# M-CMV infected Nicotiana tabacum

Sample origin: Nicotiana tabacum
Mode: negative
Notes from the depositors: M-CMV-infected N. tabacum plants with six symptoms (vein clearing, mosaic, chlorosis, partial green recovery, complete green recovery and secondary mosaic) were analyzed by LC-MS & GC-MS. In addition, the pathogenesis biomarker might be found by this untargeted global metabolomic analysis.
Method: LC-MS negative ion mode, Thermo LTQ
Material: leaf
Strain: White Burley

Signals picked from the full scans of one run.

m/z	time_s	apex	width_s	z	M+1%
96.2	17	1.0e3	22	-	-
178.5	22	9.1e2	5	-	-
160.3	23	5.9e2	6	-	-
228.8	24	8.4e2	9	-	-
88.3	27	1.8e3	17	-	-
222.3	28	8.5e2	6	-	-
638.3	33	2.0e3	2	1	26
391.1	34	1.1e3	2	-	-
90.4	34	1.8e3	4	-	-
98.5	35	5.0e3	2	-	-
620.3	35	5.8e2	2	-	-
101.2	36	3.7e3	3	-	-
393.0	36	3.7e3	3	-	-
333.1	36	4.9e3	3	-	-
290.1	37	5.0e3	2	-	-
422.9	37	5.0e3	3	-	-
350.1	37	5.0e3	3	-	-
288.0	37	4.8e3	6	-	-
425.0	37	4.8e3	3	-	-
95.1	37	4.5e3	9	-	-
386.0	37	4.2e3	5	-	-
809.6	37	3.6e3	3	-	-
615.9	37	5.1e3	3	-	-
495.8	37	5.1e3	5	-	-
454.7	37	5.1e3	2	-	-
437.8	37	5.1e3	3	-	-
552.7	37	5.1e3	2	-	-
401.0	37	5.0e3	8	-	-
498.9	37	5.0e3	3	-	-
398.9	37	5.0e3	5	-	-
457.8	37	4.9e3	2	-	-
412.9	37	4.9e3	3	-	-
499.9	37	4.8e3	6	-	-
546.1	37	4.8e3	4	-	-
700.0	37	4.7e3	2	-	-
434.1	37	4.6e3	3	-	-
458.9	37	4.6e3	3	-	-
487.9	37	4.5e3	4	-	-
519.9	37	4.5e3	2	-	-
199.0	37	4.5e3	2	-	-
511.8	37	4.4e3	3	-	-
534.7	37	4.4e3	2	-	-
250.1	37	4.4e3	2	-	-
539.0	37	4.3e3	4	-	-
383.9	37	4.2e3	3	-	-
204.0	37	4.2e3	3	-	-
151.0	37	4.2e3	2	-	-
404.0	37	4.2e3	1	-	-
701.0	37	4.0e3	2	-	-
637.5	37	4.0e3	5	-	-
658.9	37	4.0e3	3	-	-
648.7	37	4.0e3	3	1	66
676.7	37	4.0e3	2	-	-
716.7	37	3.9e3	4	-	-
157.0	37	3.8e3	1	-	-
535.7	37	3.8e3	3	-	-
635.7	37	3.8e3	2	-	-
448.0	37	3.8e3	4	-	-
460.9	37	3.7e3	3	-	-
575.9	37	3.7e3	5	-	-
553.7	37	3.7e3	2	-	-
622.9	37	3.7e3	5	-	-
459.9	37	3.6e3	3	-	-
426.1	37	3.6e3	1	-	-
443.0	37	3.6e3	3	-	-
551.8	37	3.6e3	5	-	-
605.1	37	3.6e3	3	-	-
293.0	37	3.5e3	5	-	-
560.1	37	3.5e3	5	-	-
617.8	37	3.5e3	4	-	-
431.1	37	3.4e3	5	-	-
691.8	37	3.4e3	5	-	-
206.1	37	3.4e3	4	-	-
771.7	37	3.3e3	5	-	-
644.9	37	3.3e3	6	-	-
540.9	37	3.2e3	4	-	-
737.7	37	3.0e3	4	-	-
541.7	37	3.0e3	3	-	-
694.8	37	3.0e3	4	-	-
711.7	37	2.9e3	4	-	-
346.0	37	2.9e3	5	-	-
294.8	37	2.8e3	5	-	-
780.9	37	2.7e3	4	-	-
633.9	37	2.5e3	4	-	-
827.6	37	2.5e3	3	-	-
672.7	37	2.3e3	4	-	-
795.3	37	2.3e3	2	-	-
318.9	38	5.0e3	3	-	-
205.0	38	5.0e3	3	-	-
565.9	38	4.7e3	3	-	-
592.5	38	4.7e3	4	-	-
522.9	38	4.5e3	3	-	-
482.9	38	4.2e3	3	-	-
240.9	38	4.2e3	3	-	-
510.7	38	4.1e3	3	-	-
574.9	38	4.1e3	4	-	-
614.8	38	4.1e3	2	-	-
609.7	38	3.9e3	4	-	-
486.9	38	3.9e3	4	-	-
478.0	38	3.9e3	4	-	-
316.8	38	3.8e3	3	-	-
738.9	38	3.8e3	5	-	-
665.6	38	3.7e3	2	-	-
561.9	38	3.7e3	6	-	-
507.9	38	3.6e3	2	-	-
595.0	38	3.6e3	5	-	-
543.0	38	3.5e3	6	-	-
390.8	38	3.5e3	6	-	-
444.1	38	3.4e3	5	-	-
554.7	38	3.4e3	3	-	-
169.0	38	3.2e3	2	-	-
907.5	38	3.1e3	4	-	-
529.5	38	3.1e3	4	-	-
414.9	38	3.1e3	3	-	-
562.7	38	3.0e3	3	-	-
735.8	38	3.0e3	7	-	-
407.0	38	2.9e3	5	-	-
478.9	38	2.9e3	3	-	-
560.9	38	2.8e3	3	-	-
725.1	38	2.8e3	5	-	-
608.7	38	2.8e3	3	-	-
653.6	38	2.7e3	3	-	-
570.8	38	2.6e3	6	-	-
297.0	38	2.5e3	3	-	-
313.0	38	5.1e3	5	-	-
272.0	38	3.7e3	2	-	-
272.9	38	3.6e3	2	-	-
451.1	38	3.6e3	3	-	-
754.4	38	3.5e3	5	-	-
632.7	38	3.3e3	3	-	-
413.9	38	3.3e3	3	-	-
219.9	38	3.3e3	3	-	-
734.7	38	3.0e3	6	-	-
532.9	38	2.9e3	4	-	-
504.8	38	2.7e3	3	-	-
485.9	38	2.6e3	5	-	-
797.5	38	2.5e3	4	-	-
715.7	38	2.5e3	4	-	-
687.5	38	2.4e3	4	-	-
744.6	38	2.2e3	5	-	-
920.3	38	1.8e3	5	-	-
812.7	38	1.8e3	4	-	-
484.8	39	4.0e3	2	-	-
626.9	39	3.5e3	5	-	-
782.7	39	3.4e3	4	1	65
789.7	39	3.4e3	4	-	-
647.8	39	3.4e3	3	-	-
772.7	39	3.3e3	5	1	72
764.5	39	3.3e3	2	-	-
681.7	39	3.2e3	3	-	-
690.8	39	3.1e3	4	-	-
815.9	39	3.1e3	3	-	-
130.2	39	3.0e3	3	-	-
721.6	39	2.7e3	3	-	-
334.0	39	2.5e3	7	-	-
909.9	39	2.5e3	3	-	-
570.0	39	2.2e3	7	-	-
756.6	39	2.2e3	2	-	-
604.9	39	2.2e3	4	-	-
465.9	39	4.6e3	4	-	-
399.9	39	4.2e3	3	-	-
748.6	39	3.0e3	2	-	-
446.4	39	2.9e3	3	-	-
728.5	39	2.8e3	3	-	-
659.6	39	2.8e3	3	-	-
838.6	39	2.7e3	4	-	-
654.8	39	2.7e3	6	-	-
602.2	39	2.4e3	5	-	-
957.8	39	2.1e3	3	-	-
841.5	39	2.1e3	5	-	-
521.8	40	3.0e3	4	-	-
710.8	40	2.9e3	3	-	-
896.2	40	2.8e3	5	-	-
766.6	40	2.7e3	4	-	-
662.0	40	2.7e3	5	-	-
853.9	40	2.7e3	3	-	-
986.2	40	2.6e3	4	-	-
946.8	40	2.4e3	3	-	-
739.6	40	2.2e3	4	-	-
449.1	40	3.7e3	4	-	-
936.7	40	3.5e3	3	-	-
781.7	40	3.5e3	2	-	-
828.8	40	2.8e3	3	-	-
728.0	40	2.4e3	4	-	-
867.2	40	1.8e3	3	-	-
311.1	40	5.0e3	3	-	-
408.9	40	5.0e3	3	-	-
538.0	40	4.8e3	6	-	-
270.1	40	4.6e3	2	-	-
441.9	40	4.5e3	4	-	-
554.2	40	3.7e3	2	-	-
790.6	40	3.6e3	3	-	-
891.6	40	3.5e3	3	-	-
304.2	40	3.5e3	3	-	-
380.2	40	3.4e3	3	-	-
344.1	40	3.3e3	3	-	-
557.1	40	3.0e3	4	-	-
516.1	40	3.0e3	4	-	-
535.1	40	2.9e3	5	-	-
725.9	40	2.8e3	4	-	-
392.1	40	2.8e3	5	-	-
587.2	40	2.7e3	4	-	-
785.9	40	2.6e3	3	-	-
854.8	40	2.5e3	4	-	-
934.8	40	2.5e3	2	-	-
733.8	40	2.4e3	3	-	-
954.7	40	2.4e3	3	-	-
619.1	40	2.3e3	3	-	-
558.3	40	2.3e3	4	-	-
961.2	40	2.2e3	3	-	-
985.8	40	2.0e3	3	-	-
508.1	40	2.0e3	2	-	-
777.9	40	1.9e3	4	-	-
989.7	40	1.7e3	3	-	-
395.0	41	5.0e3	3	-	-
584.0	41	4.5e3	4	-	-
551.1	41	4.2e3	3	-	-
433.1	41	4.1e3	3	-	-
565.1	41	3.9e3	2	-	-
769.7	41	3.9e3	6	-	-
774.7	41	3.8e3	5	-	-
850.0	41	3.8e3	3	-	-
387.0	41	3.7e3	4	-	-
107.1	41	3.5e3	3	-	-
527.1	41	3.5e3	4	-	-
272.1	41	3.5e3	5	-	-
572.0	41	3.4e3	3	-	-
281.0	41	3.3e3	4	-	-
717.8	41	3.3e3	6	-	-
585.0	41	3.3e3	5	-	-
683.0	41	3.1e3	1	-	-
106.2	41	3.0e3	3	-	-
608.1	41	2.9e3	3	-	-
599.1	41	2.9e3	3	-	-
787.0	41	2.7e3	3	-	-
680.9	41	2.7e3	2	-	-
799.9	41	2.7e3	4	-	-
85.1	41	2.5e3	3	-	-
703.2	41	2.4e3	3	-	-
776.9	41	2.4e3	2	-	-
563.1	41	2.4e3	3	-	-
400.1	41	2.2e3	4	-	-
561.2	41	2.0e3	4	-	-
702.2	41	1.5e3	6	-	-
618.3	41	1.4e3	4	-	-
389.0	41	4.1e3	3	-	-
394.1	41	4.0e3	3	-	-
527.8	41	3.7e3	5	-	-
220.2	41	3.5e3	2	-	-
643.9	41	3.3e3	5	-	-
746.0	41	3.2e3	4	-	-
615.0	41	3.0e3	4	-	-
174.2	41	2.9e3	4	-	-
605.8	41	2.8e3	5	-	-
603.4	41	2.6e3	3	-	-
505.9	41	2.4e3	6	-	-
606.9	41	2.2e3	4	-	-
801.9	41	2.1e3	4	-	-
498.1	41	2.0e3	4	-	-
825.9	41	1.8e3	3	-	-
564.1	41	1.7e3	4	-	-
491.1	42	4.4e3	1	-	-
314.3	42	3.8e3	2	-	-
427.0	42	3.5e3	3	-	-
469.1	42	2.5e3	3	-	-
497.1	42	2.3e3	5	-	-
481.9	42	2.2e3	4	-	-
507.1	42	2.1e3	4	-	-
428.1	42	2.1e3	3	-	-
311.9	42	1.3e3	5	-	-
614.1	42	1.2e3	3	-	-
278.3	42	5.0e3	5	-	-
418.9	42	4.8e3	4	-	-
420.1	42	2.4e3	4	-	-
182.2	42	2.4e3	6	-	-
177.1	43	5.1e3	9	-	-
317.0	43	3.5e3	9	-	-
256.2	43	3.2e3	7	-	-
206.3	43	2.3e3	2	-	-
338.1	43	2.1e3	2	-	-
484.9	43	1.9e3	4	-	-
459.3	43	1.4e3	7	-	-
412.0	43	1.3e3	4	-	-
674.0	43	1.2e3	3	-	-
120.1	43	3.4e3	11	-	-
340.2	43	2.1e3	5	-	-
559.0	43	2.0e3	4	-	-
339.2	43	1.8e3	6	-	-
500.6	43	1.7e3	3	-	-
522.9	43	1.7e3	3	-	-
196.1	43	1.4e3	5	-	-
556.2	43	1.4e3	4	-	-
662.8	43	9.4e2	5	-	-
154.1	44	4.5e3	3	-	-
212.1	44	4.0e3	5	-	-
155.1	44	2.5e3	5	-	-
80.4	44	2.1e3	4	-	-
139.1	44	1.8e3	8	-	-
141.1	44	1.7e3	9	-	-
525.6	44	1.5e3	5	-	-
479.2	44	1.4e3	5	-	-
513.3	44	1.2e3	3	-	-
431.0	44	1.2e3	7	-	-
396.2	44	1.0e3	4	-	-
299.1	44	4.7e3	3	1	32
127.1	44	3.1e3	7	-	-
391.1	44	2.0e3	5	-	-
458.1	44	1.5e3	3	-	-
616.0	44	1.5e3	5	-	-
486.8	44	1.5e3	3	-	-
545.9	44	1.3e3	3	-	-
271.0	44	1.3e3	5	-	-
413.0	44	1.3e3	5	-	-
354.1	44	4.5e3	4	-	-
360.8	44	3.3e3	3	-	-
357.0	44	2.4e3	3	-	-
352.2	44	1.9e3	5	-	-
600.2	44	1.7e3	4	-	-
494.1	44	1.6e3	5	-	-
296.9	44	1.6e3	9	-	-
432.0	44	1.5e3	2	-	-
258.1	44	1.4e3	5	-	-
358.1	44	1.4e3	3	-	-
314.1	44	1.3e3	4	-	-
474.4	44	1.3e3	5	-	-
430.0	44	1.2e3	3	-	-
526.1	44	1.2e3	3	-	-
579.0	44	9.8e2	2	-	-
707.0	44	9.8e2	3	-	-
461.3	45	3.7e3	4	-	-
553.1	45	3.0e3	3	1	39
172.1	45	2.9e3	4	-	-
492.2	45	2.7e3	3	-	-
452.1	45	2.5e3	3	-	-
509.0	45	2.4e3	4	-	-
489.1	45	2.2e3	3	1	48
290.1	45	1.9e3	3	-	-
292.3	45	1.9e3	3	-	-
510.9	45	1.8e3	4	-	-
475.2	45	1.8e3	3	-	-
595.0	45	1.7e3	1	-	-
495.0	45	1.6e3	5	-	-
202.0	45	1.6e3	8	-	-
362.0	45	1.6e3	5	-	-
645.4	45	1.6e3	4	-	-
509.7	45	1.5e3	3	-	-
522.2	45	1.4e3	6	-	-
639.5	45	1.4e3	2	-	-
496.1	45	1.3e3	2	-	-
515.1	45	1.3e3	4	-	-
575.1	45	1.3e3	4	-	-
295.0	45	1.2e3	7	-	-
580.3	45	1.2e3	6	-	-
609.5	45	1.1e3	3	-	-
586.4	45	1.0e3	4	-	-
478.2	45	3.4e3	3	-	-
552.5	45	3.3e3	4	-	-
451.1	45	3.3e3	2	-	-
241.2	45	3.1e3	4	-	-
213.3	45	2.9e3	5	-	-
493.0	45	2.8e3	3	-	-
473.1	45	2.6e3	5	-	-
374.2	45	2.1e3	2	-	-
420.5	45	1.9e3	3	-	-
693.1	45	1.6e3	6	1	47
668.9	45	1.3e3	3	-	-
617.1	45	1.2e3	3	-	-
613.1	45	1.1e3	4	-	-
640.2	45	1.1e3	2	-	-
576.9	45	1.1e3	4	-	-
505.1	45	9.3e2	5	-	-
316.1	46	3.6e3	3	-	-
460.9	46	3.2e3	1	-	-
296.2	46	1.8e3	4	-	-
236.1	46	1.3e3	2	-	-
488.1	46	7.8e2	2	-	-
408.2	46	7.7e2	4	-	-
738.0	46	6.2e2	2	-	-
624.2	46	5.7e2	2	-	-
200.3	46	1.4e3	7	-	-
156.2	46	8.3e2	7	-	-
589.2	46	7.2e2	3	-	-
509.9	46	6.9e2	2	-	-
457.8	46	6.7e2	3	-	-
568.1	46	6.0e2	2	-	-
350.2	46	5.9e2	5	-	-
710.0	46	5.7e2	5	-	-
324.0	47	3.0e3	2	-	-
458.6	47	7.8e2	3	-	-
523.9	47	7.0e2	6	-	-
575.7	47	6.9e2	4	-	-
406.9	47	6.8e2	5	-	-
383.8	47	2.3e3	3	-	-
216.2	47	1.4e3	2	-	-
325.9	47	1.0e3	5	-	-
460.0	47	8.8e2	4	-	-
532.2	47	8.1e2	3	-	-
236.6	48	4.9e3	3	-	-
204.1	48	2.8e3	3	-	-
86.1	48	1.9e3	4	-	-
